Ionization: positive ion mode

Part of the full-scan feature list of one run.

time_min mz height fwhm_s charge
0.68 269.529 8.7e3 3 -
0.68 227.032 8.0e3 3 -
0.68 255.010 7.6e3 2 -
0.68 172.013 7.3e3 3 2
0.68 278.020 6.8e3 2 -
0.68 258.031 6.0e3 3 -
0.69 136.014 4.7e4 3 -
0.69 130.050 4.5e4 3 -
0.69 110.034 2.7e4 2 -
0.69 320.029 1.6e4 3 -
0.69 232.013 1.5e4 3 -
0.69 273.038 1.0e4 4 -
0.69 288.962 9.5e3 3 -
0.69 250.022 8.2e3 3 -
0.69 297.037 7.8e3 3 -
0.69 209.021 7.6e3 3 -
0.69 84.044 7.6e3 4 -
0.69 366.033 7.4e3 3 1
0.69 510.011 5.7e3 2 -
0.69 181.021 5.3e3 3 2
0.69 338.039 4.6e3 2 -
0.69 139.999 4.5e3 3 -
0.69 296.028 4.5e3 4 -
0.69 455.946 4.4e3 3 -
0.69 417.999 4.3e3 3 -
0.69 262.053 4.3e3 2 -
0.70 343.019 9.3e3 3 -
0.70 167.997 7.8e3 4 -
0.70 125.515 6.2e3 4 -
0.70 229.973 5.7e3 4 -
0.70 198.024 5.3e3 4 -
0.70 257.063 5.6e3 3 -
0.70 202.517 4.5e3 6 -
0.71 241.153 7.0e3 3 -
0.72 248.149 4.7e4 7 -
0.73 218.977 5.1e3 3 -
0.75 249.152 5.3e3 7 -
0.75 255.945 4.4e3 2 -
0.76 255.942 4.4e3 5 -
0.76 203.034 5.2e3 6 -
0.80 118.122 5.7e3 13 -
0.81 206.048 9.6e3 5 -
0.81 388.066 4.4e3 6 -
0.82 213.511 4.7e3 7 -
0.82 196.986 9.4e3 7 1
0.82 181.025 7.5e3 4 -
0.82 399.002 4.3e3 7 -
0.83 380.995 1.2e4 7 1
0.83 347.038 1.1e4 7 -
0.83 210.017 1.0e4 6 1
0.83 412.979 6.8e3 7 -
0.83 180.539 5.9e3 7 -
0.83 162.529 2.6e4 6 -
0.83 203.007 1.5e4 4 -
0.83 364.064 9.6e3 8 -
0.84 264.051 2.5e4 5 2
0.84 346.018 1.5e4 6 -
0.84 386.086 5.5e3 3 -
0.84 133.048 4.6e3 6 -
0.84 344.998 4.3e3 6 -
0.84 171.534 3.1e4 6 1
0.84 313.051 2.2e4 6 1
0.84 151.022 5.3e3 5 -
0.84 395.048 4.5e3 5 -
0.85 268.060 1.9e4 5 -
0.85 405.057 1.5e4 4 2
0.85 192.007 1.4e4 6 -
0.85 573.097 9.2e3 4 1
0.85 251.084 4.7e3 4 -
0.85 527.090 6.0e3 3 1
0.85 590.089 4.9e3 4 1
0.86 464.097 1.7e4 3 -
0.86 283.024 1.5e4 5 -
0.86 373.559 5.4e3 4 -
0.86 301.075 4.3e3 7 1
0.87 91.054 3.9e4 4 1
0.87 95.049 3.7e4 4 1
0.87 118.065 1.1e4 4 -
0.87 121.064 9.7e3 4 1
0.87 266.033 3.1e4 4 -
0.87 204.061 1.1e4 4 -
0.87 401.100 6.9e3 3 -
0.88 317.996 7.7e3 4 1
0.88 220.026 5.4e3 3 -
0.88 250.057 4.4e3 3 -
0.92 173.028 7.8e3 3 -
0.92 189.007 3.1e4 3 -
0.92 272.956 6.6e3 2 -
0.92 240.975 5.3e3 3 -
0.92 247.048 5.1e3 2 -
0.93 132.101 2.3e4 3 1
0.93 86.096 2.3e4 3 1
0.93 216.053 2.0e4 4 -
0.95 270.127 6.1e3 3 1
0.97 118.122 5.3e3 4 -
0.97 257.979 4.8e3 3 -
0.97 220.023 4.5e3 7 -
0.97 255.945 6.0e3 7 -
0.97 231.907 4.4e3 2 -
0.98 176.036 1.2e4 3 -
